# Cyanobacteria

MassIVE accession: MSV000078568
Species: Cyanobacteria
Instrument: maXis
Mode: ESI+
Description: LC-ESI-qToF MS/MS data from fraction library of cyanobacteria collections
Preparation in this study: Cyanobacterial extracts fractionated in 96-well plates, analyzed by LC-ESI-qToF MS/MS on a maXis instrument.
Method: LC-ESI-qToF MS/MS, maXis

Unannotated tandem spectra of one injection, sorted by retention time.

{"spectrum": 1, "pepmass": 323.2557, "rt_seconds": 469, "peakList": [[113.0984, 102], [117.0653, 98], [119.0831, 174], [121.0984, 163], [141.0754, 100], [145.0677, 98], [145.0991, 180], [147.1194, 141], [149.1321, 148], [159.1153, 198], [161.1362, 113], [171.0998, 98], [173.1357, 109], [177.1250, 92], [179.1441, 155], [183.1757, 111], [219.1728, 148], [230.1672, 105], [239.1839, 130], [248.2080, 139], [256.3097, 98], [257.1910, 163], [275.1992, 466], [276.2184, 113], [295.1513, 96], [303.2319, 142], [321.2374, 172], [323.2530, 999]]}

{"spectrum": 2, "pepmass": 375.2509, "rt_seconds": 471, "peakList": [[97.0676, 87], [119.0870, 182], [153.0297, 100], [164.0789, 93], [187.1085, 143], [204.1077, 112], [209.1731, 86], [223.1313, 516], [245.1123, 91], [278.2127, 93], [288.9171, 101], [294.2037, 93], [296.1815, 119], [317.2105, 117], [317.2422, 105], [318.2036, 89], [322.7285, 89], [326.9074, 89], [329.2056, 94], [330.2120, 154], [339.2534, 87], [341.2542, 91], [357.2393, 450], [358.2455, 217], [372.2613, 154], [373.2325, 161], [373.2607, 177], [375.2500, 999]]}

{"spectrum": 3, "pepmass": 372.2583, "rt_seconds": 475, "peakList": [[133.1087, 145], [173.0904, 135], [201.1682, 198], [209.1356, 145], [220.9314, 156], [222.1252, 159], [265.1439, 202], [268.8024, 198], [278.0633, 142], [286.2034, 220], [293.2118, 630], [294.2072, 170], [299.2137, 195], [307.2019, 216], [311.2126, 163], [321.2071, 163], [329.2042, 262], [329.2319, 202], [331.0732, 138], [334.2350, 138], [341.0813, 170], [345.2032, 138], [345.2661, 181], [354.2438, 142], [357.2358, 397], [369.2530, 159], [370.2474, 170], [372.2568, 999]]}

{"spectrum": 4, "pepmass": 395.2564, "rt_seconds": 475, "peakList": [[109.1021, 104], [153.0961, 72], [191.1065, 56], [200.1420, 65], [201.0412, 62], [255.0812, 51], [257.1516, 54], [271.1603, 101], [273.1204, 51], [280.0182, 50], [285.1774, 56], [285.2144, 69], [286.1698, 57], [287.1774, 56], [293.2127, 50], [303.1878, 114], [305.2133, 53], [330.1974, 50], [331.2290, 49], [355.1885, 72], [356.2170, 64], [365.2020, 62], [374.3027, 54], [375.1234, 61], [389.2508, 56], [392.3079, 74], [395.2542, 999]]}

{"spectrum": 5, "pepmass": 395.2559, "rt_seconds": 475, "peakList": [[105.0696, 50], [139.0755, 45], [149.1010, 47], [165.1245, 51], [179.0855, 65], [185.1014, 54], [185.1311, 45], [195.8098, 40], [197.0259, 38], [252.1620, 64], [263.1756, 37], [267.1637, 41], [271.1636, 44], [275.1570, 47], [298.1543, 47], [303.1895, 38], [312.2053, 48], [313.1926, 46], [319.1842, 42], [351.2235, 39], [360.7881, 41], [362.1996, 44], [363.3406, 60], [374.2450, 49], [375.8754, 47], [393.2268, 48], [395.2553, 999]]}

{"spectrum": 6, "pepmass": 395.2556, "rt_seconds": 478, "peakList": [[108.9941, 55], [127.9878, 68], [130.0745, 58], [135.1163, 61], [146.1027, 78], [149.1302, 70], [151.0565, 65], [167.1485, 56], [175.1099, 67], [183.0384, 56], [202.1037, 71], [203.0527, 64], [266.0327, 59], [286.3112, 70], [288.8764, 64], [293.2070, 81], [321.1750, 61], [323.1577, 55], [326.2024, 58], [342.2328, 68], [349.2792, 56], [360.1646, 59], [370.2246, 58], [372.8755, 71], [375.2699, 68], [379.2933, 91], [393.2383, 447], [395.2557, 999]]}

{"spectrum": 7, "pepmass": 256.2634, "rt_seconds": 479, "peakList": [[102.0880, 60], [109.1042, 69], [117.0696, 42], [119.0882, 65], [124.1154, 41], [137.0946, 45], [186.1155, 50], [191.0955, 65], [193.1204, 41], [194.9168, 58], [200.2026, 41], [203.1406, 48], [205.1026, 43], [214.9272, 60], [215.0427, 42], [219.0362, 42], [228.1456, 45], [239.8294, 40], [256.2640, 999]]}

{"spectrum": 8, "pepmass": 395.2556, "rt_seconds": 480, "peakList": [[107.0908, 40], [121.1006, 45], [137.0946, 34], [145.0964, 36], [156.1078, 40], [161.0981, 40], [165.0861, 40], [177.1252, 33], [179.1068, 34], [181.1154, 34], [195.1030, 38], [202.1631, 34], [204.0266, 46], [204.1176, 49], [215.1711, 33], [253.0002, 39], [272.1772, 35], [283.0303, 54], [299.1792, 40], [302.1749, 51], [305.0116, 38], [323.2184, 41], [326.1700, 36], [342.7116, 52], [379.3019, 38], [393.2352, 235], [393.7216, 39], [395.2542, 999]]}

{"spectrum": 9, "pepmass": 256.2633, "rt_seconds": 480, "peakList": [[102.0921, 53], [111.0797, 52], [119.0831, 53], [130.1221, 40], [131.0915, 47], [133.0972, 61], [144.0769, 39], [147.1148, 47], [161.9810, 42], [173.1323, 43], [185.9254, 47], [185.9851, 46], [186.1806, 41], [189.1607, 52], [199.0622, 53], [201.1710, 82], [208.9399, 65], [211.1494, 52], [223.1468, 55], [231.0527, 44], [245.0978, 38], [254.0935, 43], [256.2635, 999]]}

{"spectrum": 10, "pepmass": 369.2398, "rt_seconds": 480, "peakList": [[128.0654, 68], [133.0697, 74], [143.0839, 112], [145.0982, 95], [147.1167, 127], [155.0863, 86], [157.1040, 119], [169.1046, 126], [181.1015, 82], [183.1246, 84], [198.1338, 90], [205.0634, 86], [213.1090, 72], [234.1580, 72], [235.1465, 126], [254.1679, 68], [259.1726, 74], [265.1941, 112], [267.0789, 71], [275.2097, 87], [280.2147, 75], [293.2071, 154], [299.2006, 99], [339.2239, 86], [353.2493, 150], [367.1634, 88], [367.2231, 187], [369.2395, 999]]}

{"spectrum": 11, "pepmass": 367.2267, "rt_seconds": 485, "peakList": [[103.0818, 143], [105.0696, 169], [131.0835, 150], [142.1032, 87], [161.1057, 110], [167.0790, 80], [169.0981, 98], [171.0071, 82], [177.0908, 92], [185.1320, 112], [189.1662, 80], [193.0567, 82], [199.1448, 82], [201.1255, 125], [235.1595, 200], [257.1547, 119], [261.1797, 140], [276.1879, 89], [279.1917, 263], [298.9796, 89], [301.2148, 110], [307.2053, 89], [321.1997, 377], [341.0335, 84], [352.2873, 85], [365.2280, 999], [365.3177, 125], [367.2293, 579]]}

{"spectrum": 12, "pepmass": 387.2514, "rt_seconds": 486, "peakList": [[135.0785, 50], [178.0954, 62], [181.0827, 69], [204.1109, 41], [217.1193, 580], [218.1247, 80], [219.0973, 35], [221.1150, 47], [257.1508, 81], [258.1595, 999], [259.1613, 204], [261.1453, 66], [269.1539, 36], [273.1447, 36], [275.1623, 75], [287.1628, 66], [290.1473, 31], [299.1616, 886], [300.1651, 138], [301.1751, 166], [369.2391, 160], [370.2464, 90], [385.2315, 58], [387.2498, 633]]}

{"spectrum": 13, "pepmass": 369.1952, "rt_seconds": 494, "peakList": [[105.0688, 85], [119.0855, 53], [121.0634, 63], [131.0835, 84], [136.9945, 47], [141.0731, 52], [159.1167, 71], [160.1297, 60], [173.1377, 49], [176.1493, 47], [187.1162, 50], [203.1045, 65], [237.1605, 49], [247.1326, 48], [251.1242, 51], [263.1308, 196], [266.1562, 47], [273.1897, 64], [281.1433, 180], [282.1438, 119], [295.1567, 99], [295.2131, 62], [299.1526, 58], [314.1763, 50], [337.1732, 63], [353.2470, 92], [355.2000, 55], [369.1937, 999]]}

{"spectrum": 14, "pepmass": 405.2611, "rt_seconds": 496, "peakList": [[91.0554, 37], [138.0634, 34], [163.1102, 31], [167.0276, 36], [177.1676, 34], [213.0365, 38], [236.0624, 28], [237.0787, 35], [272.9560, 36], [302.9262, 30], [303.9038, 33], [307.2244, 398], [308.2266, 147], [309.0571, 30], [311.6939, 31], [322.1317, 48], [325.0711, 34], [329.2398, 35], [335.1964, 29], [341.1954, 31], [360.8827, 33], [364.2905, 34], [367.1749, 28], [372.1611, 28], [384.2448, 37], [385.2246, 34], [403.1677, 40], [405.2606, 999]]}

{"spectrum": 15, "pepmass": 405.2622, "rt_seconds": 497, "peakList": [[141.0920, 6], [170.1079, 5], [175.1443, 6], [203.1095, 6], [209.1616, 6], [214.9115, 5], [235.0739, 21], [235.1277, 5], [262.1387, 5], [274.0588, 6], [277.2211, 5], [286.1700, 6], [294.1744, 6], [302.1785, 5], [307.2254, 150], [308.2294, 25], [323.2759, 6], [335.2403, 5], [337.2321, 6], [355.2637, 6], [360.8879, 5], [361.2703, 5], [371.2365, 5], [381.1495, 5], [389.2975, 7], [394.7877, 5], [403.2399, 11], [405.2618, 999]]}

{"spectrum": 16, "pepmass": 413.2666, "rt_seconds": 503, "peakList": [[153.0505, 119], [165.0529, 89], [195.0983, 119], [204.1158, 65], [205.0812, 81], [205.1179, 65], [206.1267, 198], [207.1298, 69], [235.1338, 65], [245.1482, 165], [246.1559, 105], [247.1300, 119], [273.1452, 64], [285.1458, 86], [285.1831, 94], [286.1926, 313], [293.1850, 172], [303.1890, 199], [327.1914, 530], [328.1929, 79], [343.2266, 67], [345.2408, 69], [367.2199, 96], [369.1921, 81], [395.2568, 209], [396.2590, 83], [411.2491, 174], [413.2651, 999]]}

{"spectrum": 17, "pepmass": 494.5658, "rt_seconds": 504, "peakList": [[126.1369, 85], [131.0843, 83], [167.0868, 68], [169.0090, 70], [171.1243, 78], [193.0816, 57], [235.0696, 88], [271.1242, 60], [288.9208, 165], [288.9508, 62], [302.9261, 64], [305.1020, 57], [308.2319, 57], [318.8607, 77], [349.2494, 81], [357.1755, 75], [371.2938, 67], [379.1974, 65], [384.1901, 67], [451.2729, 54], [488.3741, 57], [491.3122, 65], [494.5620, 999]]}

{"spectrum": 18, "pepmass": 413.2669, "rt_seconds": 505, "peakList": [[131.0843, 73], [203.1048, 83], [205.1181, 115], [206.1269, 474], [207.0985, 792], [208.1019, 80], [235.1299, 103], [245.1504, 90], [246.1576, 434], [247.1301, 999], [248.1323, 165], [249.1339, 112], [263.1631, 109], [275.1625, 82], [286.1549, 79], [286.1882, 101], [287.1640, 212], [288.1671, 115], [303.1907, 100], [313.1744, 83], [315.1888, 92], [327.1927, 409], [328.1959, 165], [345.2346, 76], [395.2548, 273], [396.2610, 131], [411.2477, 181], [413.2678, 983]]}

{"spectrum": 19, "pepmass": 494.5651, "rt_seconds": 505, "peakList": [[111.0798, 67], [133.0835, 73], [144.0855, 80], [166.0952, 71], [201.0384, 67], [222.9180, 97], [235.1490, 67], [268.1633, 80], [288.9276, 194], [289.9125, 112], [311.8170, 77], [339.0811, 69], [351.2386, 67], [357.1531, 88], [359.1871, 84], [362.2262, 67], [362.9236, 105], [415.2621, 84], [429.2926, 168], [433.8299, 69], [442.3196, 73], [447.2011, 84], [457.2830, 82], [458.2922, 108], [475.4981, 88], [479.2379, 71], [491.2638, 97], [494.5655, 999]]}

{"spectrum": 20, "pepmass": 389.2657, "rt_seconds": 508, "peakList": [[173.0904, 93], [179.0672, 163], [190.1036, 68], [191.1065, 80], [200.1053, 62], [218.1264, 78], [219.0993, 185], [222.1567, 60], [237.1491, 62], [249.1480, 77], [251.1582, 102], [259.1277, 178], [260.1748, 178], [261.1767, 72], [262.1561, 70], [263.1611, 999], [264.1657, 198], [291.1997, 75], [292.1621, 84], [300.1704, 146], [301.1762, 269], [302.2184, 64], [303.1887, 84], [308.2248, 66], [369.2417, 63], [371.2547, 199], [387.2452, 107], [389.2646, 737]]}

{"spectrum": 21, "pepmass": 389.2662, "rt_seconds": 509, "peakList": [[135.0791, 136], [178.0943, 59], [179.0653, 195], [193.1216, 67], [217.1208, 94], [218.1255, 80], [219.1333, 106], [220.1437, 110], [234.1551, 67], [251.1594, 76], [258.1563, 60], [259.1305, 88], [259.1680, 87], [260.1740, 844], [261.1790, 179], [262.1837, 98], [263.1620, 873], [264.1649, 161], [271.1659, 73], [277.1802, 74], [292.1682, 86], [301.1766, 812], [302.1828, 201], [302.2137, 75], [329.2449, 69], [371.2551, 196], [387.2516, 114], [389.2656, 999]]}

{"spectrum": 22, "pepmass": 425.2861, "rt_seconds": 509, "peakList": [[114.0125, 73], [132.0866, 51], [151.1470, 56], [177.0193, 55], [183.0573, 61], [193.0762, 51], [200.1674, 60], [205.1569, 75], [242.1256, 55], [243.1016, 68], [288.9176, 65], [289.9261, 52], [305.2620, 75], [311.9540, 53], [318.8217, 51], [327.2134, 64], [328.2294, 56], [335.2730, 60], [344.1982, 52], [349.2743, 88], [350.2769, 51], [357.2396, 77], [369.1890, 115], [371.9845, 55], [379.2168, 56], [381.1766, 65], [412.1935, 57], [425.2841, 999]]}

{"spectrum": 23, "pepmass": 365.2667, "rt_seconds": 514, "peakList": [[110.0340, 61], [123.0415, 61], [149.0931, 286], [150.0961, 88], [166.0946, 69], [167.1060, 34], [179.1040, 50], [193.1170, 54], [221.1517, 48], [222.1585, 548], [223.1638, 95], [234.1569, 40], [235.1277, 56], [237.1469, 100], [239.1581, 36], [251.1609, 215], [252.1588, 48], [263.1616, 208], [264.1626, 113], [265.1701, 46], [277.1818, 40], [291.1934, 91], [320.2664, 44], [347.2560, 180], [348.2606, 68], [363.2461, 36], [363.2794, 43], [365.2659, 999]]}

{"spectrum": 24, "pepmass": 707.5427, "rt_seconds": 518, "peakList": [[110.0312, 39], [137.0595, 48], [165.0858, 33], [177.1231, 55], [189.1305, 41], [237.1459, 33], [238.1431, 36], [263.1600, 312], [264.1634, 162], [287.1131, 39], [304.8863, 35], [313.1677, 37], [347.2704, 65], [348.2615, 60], [349.1934, 37], [362.2356, 57], [362.9247, 39], [363.2440, 42], [365.1637, 34], [365.2651, 999], [365.3349, 34], [366.2685, 337], [367.2693, 130], [369.2332, 71], [371.2499, 35], [382.1678, 38], [457.2357, 38], [539.2813, 35]]}

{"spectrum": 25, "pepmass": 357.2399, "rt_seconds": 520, "peakList": [[125.1018, 20], [147.0803, 28], [148.0747, 22], [177.1246, 24], [181.1609, 24], [184.1034, 22], [187.1076, 22], [194.1284, 22], [195.1021, 22], [195.1307, 29], [199.0986, 21], [201.1258, 24], [210.1153, 21], [213.1264, 32], [220.9343, 33], [223.1298, 24], [235.1289, 40], [263.1601, 48], [281.1817, 23], [288.9154, 32], [309.2817, 27], [311.2375, 31], [346.6579, 20], [347.2531, 32], [355.2267, 22], [355.2645, 57], [355.4285, 27], [357.2391, 999]]}

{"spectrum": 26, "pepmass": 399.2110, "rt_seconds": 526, "peakList": [[95.0855, 32], [109.1000, 28], [111.1154, 30], [127.0079, 35], [133.1018, 43], [143.0753, 31], [149.0743, 36], [165.1270, 32], [191.1038, 30], [209.1068, 36], [219.0986, 47], [223.1705, 35], [227.0945, 35], [233.1176, 30], [240.1562, 31], [243.1387, 32], [286.3097, 29], [287.1571, 29], [315.1646, 32], [322.0530, 30], [335.2367, 34], [354.2558, 29], [359.2812, 30], [378.2870, 32], [395.1750, 35], [396.2568, 62], [397.2658, 50], [399.2102, 999]]}

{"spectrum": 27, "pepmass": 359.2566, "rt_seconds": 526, "peakList": [[130.0744, 71], [161.1335, 42], [167.0893, 49], [175.0388, 46], [175.0678, 45], [199.1015, 46], [215.1740, 47], [220.9329, 33], [235.1284, 46], [238.1371, 44], [269.2300, 43], [273.1763, 53], [284.2907, 42], [288.9248, 44], [291.1609, 65], [294.8881, 43], [302.2095, 48], [309.2810, 44], [311.2267, 47], [315.2388, 72], [323.1469, 39], [342.2807, 44], [357.2045, 40], [357.2369, 113], [357.2776, 102], [357.3335, 40], [357.7286, 47], [359.2538, 999]]}

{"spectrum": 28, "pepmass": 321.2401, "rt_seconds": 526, "peakList": [[153.1281, 83], [169.0969, 77], [187.1160, 81], [236.1541, 83], [245.1103, 79], [247.0679, 81], [259.2079, 79], [264.0690, 100], [265.1212, 73], [273.2651, 106], [277.2110, 85], [295.2334, 89], [305.2525, 73], [319.2274, 177], [319.2621, 89], [321.2384, 999]]}

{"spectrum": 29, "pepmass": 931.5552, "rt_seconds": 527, "peakList": [[187.1063, 94], [189.0856, 101], [208.0978, 92], [215.0981, 98], [229.1176, 186], [230.1210, 92], [245.1103, 168], [247.1336, 126], [259.1598, 100], [260.1733, 105], [287.1504, 94], [295.1316, 103], [311.1586, 128], [312.1297, 90], [313.1776, 165], [329.1759, 98], [358.2559, 109], [363.1988, 145], [393.2466, 100], [397.2352, 157], [435.3110, 111], [445.2334, 128], [521.2009, 100], [553.2775, 92], [626.1572, 113], [669.6279, 96], [929.5250, 142], [931.5521, 999]]}

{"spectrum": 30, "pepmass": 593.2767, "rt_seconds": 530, "peakList": [[157.0992, 140], [216.0362, 92], [230.1703, 94], [235.1246, 85], [279.1996, 85], [307.2262, 229], [357.3412, 121], [387.2000, 98], [447.2244, 81], [450.7268, 106], [459.2131, 100], [461.2313, 171], [462.2406, 129], [473.2354, 110], [476.2059, 86], [477.2793, 152], [492.2532, 77], [494.5760, 135], [505.2281, 125], [517.2736, 81], [533.2557, 242], [534.2542, 165], [565.2206, 117], [576.5650, 79], [577.3682, 85], [578.2245, 85], [590.4055, 83], [593.2750, 999]]}

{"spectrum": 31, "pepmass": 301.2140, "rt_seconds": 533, "peakList": [[105.0719, 38], [109.1043, 38], [143.1422, 39], [147.1153, 41], [159.0937, 52], [161.1320, 41], [163.0772, 42], [168.0969, 40], [183.1434, 39], [187.1134, 54], [189.1625, 68], [202.0330, 47], [207.1696, 128], [215.1788, 92], [240.1871, 44], [245.0761, 43], [251.1801, 43], [253.2173, 67], [257.1913, 89], [258.1069, 39], [261.1824, 43], [263.2000, 75], [268.1470, 46], [279.6953, 40], [280.1949, 43], [285.6987, 55], [299.3206, 43], [301.2125, 999]]}

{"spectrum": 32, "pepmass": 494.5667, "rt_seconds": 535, "peakList": [[143.1348, 18], [153.0937, 19], [158.9646, 19], [171.1165, 19], [177.1120, 20], [211.0425, 17], [223.0780, 17], [225.1313, 17], [226.9486, 24], [233.1359, 17], [242.2846, 39], [255.0463, 17], [288.9262, 24], [293.1408, 32], [307.2403, 16], [308.2249, 17], [322.0995, 16], [325.2756, 18], [375.3509, 16], [398.9467, 16], [404.2635, 17], [431.2262, 22], [449.2101, 18], [460.7878, 18], [485.8351, 16], [492.3480, 16], [492.5467, 17], [494.5645, 999]]}

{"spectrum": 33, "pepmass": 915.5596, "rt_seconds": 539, "peakList": [[107.0126, 53], [161.0552, 61], [203.1094, 74], [217.1213, 76], [229.1186, 86], [256.1409, 50], [257.2314, 50], [259.1246, 65], [273.1501, 68], [287.1673, 50], [295.1276, 106], [299.2275, 55], [307.2229, 73], [311.1304, 64], [311.1617, 67], [379.1938, 66], [395.1824, 88], [413.2264, 85], [447.2464, 55], [461.2668, 56], [477.2617, 69], [481.2715, 54], [522.5982, 62], [545.3322, 61], [566.0231, 56], [911.5422, 55], [913.5289, 71], [915.5551, 999]]}

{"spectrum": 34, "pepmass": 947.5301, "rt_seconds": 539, "peakList": [[175.0362, 93], [177.0299, 111], [189.0896, 101], [207.1629, 118], [217.1199, 142], [226.9597, 114], [281.1317, 120], [295.1651, 124], [311.1004, 93], [312.1122, 118], [330.2083, 97], [362.1817, 120], [379.1922, 171], [380.1786, 97], [381.2426, 93], [409.2570, 159], [412.1545, 93], [415.2757, 136], [431.1725, 101], [442.2484, 101], [447.1927, 99], [459.2727, 93], [478.2798, 128], [554.3221, 116], [563.3462, 134], [944.5602, 95], [945.5460, 122], [947.5300, 999]]}

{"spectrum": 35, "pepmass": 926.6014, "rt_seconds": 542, "peakList": [[109.1063, 108], [111.0462, 116], [177.0511, 103], [203.1157, 101], [229.1170, 215], [231.9795, 101], [267.1604, 114], [285.1808, 105], [295.1316, 116], [299.1584, 134], [302.8950, 103], [311.1881, 124], [352.1903, 112], [397.2396, 182], [404.2355, 103], [435.2820, 155], [461.2497, 112], [463.2458, 228], [463.2780, 141], [464.2509, 136], [507.2686, 112], [595.3684, 124], [731.4363, 112], [789.9780, 134], [922.0124, 999], [922.5709, 114], [923.0117, 920], [924.0120, 331]]}

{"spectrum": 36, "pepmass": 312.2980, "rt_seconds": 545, "peakList": [[95.0850, 206], [97.0695, 186], [97.0979, 218], [109.0993, 469], [111.1162, 378], [121.1006, 220], [122.1027, 163], [123.1157, 836], [125.1297, 266], [126.1301, 232], [137.1305, 249], [139.1495, 243], [149.1319, 220], [151.1488, 212], [163.1449, 392], [179.1820, 189], [191.1753, 172], [219.2119, 252], [221.2392, 186], [249.2590, 278], [250.2651, 163], [267.2679, 999], [268.2722, 232], [269.2823, 232], [275.2726, 255], [277.2949, 275], [293.2834, 510], [312.2991, 638]]}

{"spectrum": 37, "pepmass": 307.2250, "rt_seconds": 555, "peakList": [[52.0738, 14], [108.8735, 14], [133.1002, 24], [135.1135, 19], [147.1158, 14], [149.0961, 18], [163.1502, 23], [164.1089, 14], [175.1441, 29], [177.1623, 22], [180.1898, 13], [189.1279, 14], [189.1652, 13], [209.1557, 22], [210.1528, 14], [231.2095, 14], [241.1970, 30], [249.1847, 13], [259.2051, 27], [260.2097, 22], [263.2061, 34], [271.8128, 15], [283.1040, 15], [304.2959, 14], [305.1697, 58], [305.2021, 13], [305.2458, 182], [307.2234, 999]]}

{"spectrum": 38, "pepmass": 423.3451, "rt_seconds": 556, "peakList": [[97.0656, 41], [121.1028, 59], [135.1140, 48], [141.0188, 52], [161.1368, 55], [166.9968, 38], [175.1443, 48], [178.0350, 43], [211.1987, 41], [212.9697, 49], [223.0547, 38], [259.1600, 59], [269.2269, 51], [279.1930, 54], [284.1634, 41], [293.2909, 43], [295.1956, 38], [313.2068, 48], [331.2147, 43], [337.3352, 38], [346.8954, 48], [379.2014, 46], [421.1599, 39], [421.2960, 195], [423.3437, 999]]}

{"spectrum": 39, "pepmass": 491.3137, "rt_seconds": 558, "peakList": [[168.0943, 278], [188.0347, 227], [242.2768, 242], [244.1422, 190], [288.9219, 360], [299.1656, 227], [301.2139, 180], [310.0797, 211], [316.1867, 330], [337.2182, 314], [356.2772, 190], [375.2198, 211], [381.2738, 252], [381.3088, 185], [387.2430, 201], [393.2417, 180], [405.2388, 175], [420.7514, 196], [423.3411, 999], [423.9460, 185], [424.3517, 232], [434.2778, 180], [445.2756, 247], [461.2754, 201], [462.0408, 201], [474.2967, 227], [488.3346, 206], [489.3029, 196]]}

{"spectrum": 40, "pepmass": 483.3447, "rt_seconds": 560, "peakList": [[124.9549, 57], [133.0995, 55], [187.1105, 45], [212.0788, 58], [242.2766, 59], [242.9214, 63], [257.3079, 50], [265.0758, 42], [270.3120, 47], [317.2314, 47], [383.1023, 51], [398.1479, 45], [406.2787, 50], [413.2809, 42], [440.1370, 44], [441.2493, 44], [451.2336, 61], [465.5123, 46], [472.9969, 49], [477.8748, 58], [479.3640, 52], [480.3798, 61], [480.5472, 172], [481.2646, 68], [481.2981, 47], [481.3749, 51], [481.5494, 181], [483.3430, 999]]}

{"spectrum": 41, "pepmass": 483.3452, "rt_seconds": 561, "peakList": [[109.0273, 18], [153.0961, 19], [157.0367, 25], [172.0837, 23], [178.9816, 17], [209.1125, 25], [240.9742, 23], [280.8981, 18], [304.8934, 19], [313.2700, 16], [354.2101, 18], [379.7284, 18], [382.3158, 16], [397.0764, 17], [417.2950, 24], [431.2798, 19], [439.2831, 23], [444.2596, 18], [447.0663, 16], [452.8120, 17], [463.2863, 17], [480.5508, 148], [481.3017, 16], [481.3326, 19], [481.4623, 16], [481.5510, 93], [481.8011, 19], [483.3440, 999]]}

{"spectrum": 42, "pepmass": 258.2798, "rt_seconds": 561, "peakList": [[125.0573, 38], [158.1535, 41], [177.1252, 37], [180.9868, 37], [189.0868, 44], [216.0127, 73], [217.1404, 39], [238.2524, 43], [243.1480, 35], [251.1768, 36], [256.1407, 50], [256.2621, 999], [258.2797, 229]]}

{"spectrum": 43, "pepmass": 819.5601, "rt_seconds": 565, "peakList": [[125.0596, 104], [158.9638, 74], [173.1299, 82], [177.0860, 80], [189.0896, 82], [215.0603, 83], [229.1238, 131], [231.0978, 91], [251.1283, 91], [256.1060, 77], [277.1461, 168], [278.1465, 187], [286.1397, 90], [290.1534, 78], [305.1599, 75], [362.9351, 123], [365.1757, 77], [394.3173, 78], [467.7787, 85], [480.2495, 77], [683.7887, 96], [775.4376, 80], [785.5662, 141], [799.5484, 77], [805.5645, 101], [817.5453, 128], [817.5992, 75], [819.5572, 999]]}

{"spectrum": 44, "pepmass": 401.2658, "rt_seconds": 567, "peakList": [[149.1303, 74], [173.1272, 94], [181.0191, 90], [193.1592, 70], [275.1241, 94], [304.2510, 119], [321.2732, 74], [335.2512, 76], [337.0977, 88], [344.1762, 80], [345.2404, 78], [377.1385, 72], [383.2663, 80], [399.2057, 80], [399.2931, 65], [401.2643, 999]]}

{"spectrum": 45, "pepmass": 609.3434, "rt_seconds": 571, "peakList": [[136.0085, 39], [165.1655, 39], [175.1469, 38], [237.1156, 39], [375.2546, 39], [421.2364, 98], [422.2471, 60], [428.9192, 38], [447.2223, 37], [476.2635, 55], [479.2505, 39], [493.2636, 41], [507.2835, 62], [514.2182, 40], [521.4193, 37], [522.2994, 162], [523.2945, 41], [535.3094, 72], [536.3372, 38], [553.2731, 46], [555.2880, 42], [561.3375, 51], [562.3602, 58], [581.3126, 168], [582.3088, 73], [583.3127, 48], [595.3152, 42], [609.3438, 999]]}

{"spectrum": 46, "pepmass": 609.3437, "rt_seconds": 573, "peakList": [[141.0589, 27], [217.1551, 28], [233.2270, 29], [249.1119, 27], [353.2144, 29], [393.2072, 34], [397.3145, 29], [421.2339, 69], [422.2408, 38], [435.2433, 26], [476.2463, 55], [477.2664, 28], [483.3509, 28], [494.2370, 27], [507.2639, 38], [508.2787, 29], [514.0599, 32], [521.3372, 27], [522.2950, 77], [523.3098, 54], [535.2995, 36], [544.3579, 27], [567.3828, 31], [581.3118, 183], [582.3123, 57], [583.7653, 27], [607.3815, 35], [609.3424, 999]]}

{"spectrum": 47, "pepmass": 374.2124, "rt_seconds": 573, "peakList": [[105.0716, 47], [120.0864, 33], [134.0956, 42], [148.1087, 41], [159.0861, 49], [171.1217, 43], [183.1164, 40], [185.1068, 37], [193.0014, 42], [208.1323, 43], [233.0690, 38], [258.1611, 33], [295.2035, 49], [307.2263, 32], [313.1679, 59], [317.8699, 35], [319.0206, 40], [319.1664, 45], [331.2580, 34], [335.1562, 40], [336.1736, 31], [372.2532, 32], [374.2108, 999]]}

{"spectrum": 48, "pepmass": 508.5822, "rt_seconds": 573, "peakList": [[133.0995, 64], [177.0882, 68], [220.9225, 64], [243.9432, 68], [254.2808, 70], [271.3045, 77], [284.3109, 79], [289.1877, 70], [306.8950, 82], [307.1182, 70], [314.2148, 79], [325.2146, 81], [373.2830, 84], [378.0936, 82], [464.5211, 137], [474.8212, 68], [480.9691, 68], [491.7799, 71], [493.4276, 70], [505.3130, 66], [506.5667, 68], [508.5852, 999]]}

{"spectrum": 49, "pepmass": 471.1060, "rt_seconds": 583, "peakList": [[116.0527, 104], [117.0546, 49], [128.9533, 50], [172.1164, 391], [173.1193, 43], [174.1135, 47], [184.8767, 45], [200.9566, 73], [203.0669, 54], [204.9716, 44], [212.9697, 44], [218.0741, 49], [224.9731, 45], [268.0232, 86], [270.7934, 54], [272.3382, 61], [284.0493, 43], [286.0320, 44], [287.0526, 45], [317.1738, 50], [392.2764, 43], [453.2740, 45], [467.4685, 43], [467.5334, 74], [468.4114, 43], [468.5414, 215], [469.5493, 57], [471.1045, 999]]}

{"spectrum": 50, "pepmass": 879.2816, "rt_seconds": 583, "peakList": [[172.1177, 136], [173.1167, 65], [217.0290, 57], [226.9477, 146], [229.1297, 55], [243.1667, 59], [243.9463, 75], [249.0554, 59], [250.8836, 62], [288.0280, 54], [289.0355, 58], [314.0632, 55], [347.2735, 55], [377.1615, 57], [379.2323, 57], [400.8612, 57], [423.0981, 53], [465.2636, 51], [470.1274, 51], [471.1032, 999], [472.1081, 382], [473.0995, 845], [474.1114, 208], [475.1047, 75], [529.2883, 54], [596.4324, 62], [672.8715, 54], [782.3081, 66]]}

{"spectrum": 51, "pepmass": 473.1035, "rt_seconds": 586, "peakList": [[116.0555, 160], [121.1005, 49], [128.1424, 102], [132.0659, 55], [172.1145, 230], [173.1176, 104], [174.1210, 52], [193.1230, 59], [209.0780, 55], [218.1298, 45], [226.9505, 49], [227.0885, 52], [270.0273, 55], [286.0363, 97], [317.8591, 46], [326.2454, 46], [328.0381, 49], [337.2764, 50], [339.0992, 49], [343.2312, 45], [358.8549, 45], [382.2107, 61], [395.1624, 51], [412.1811, 47], [427.3456, 51], [471.1053, 999], [471.3317, 234], [473.1015, 687]]}
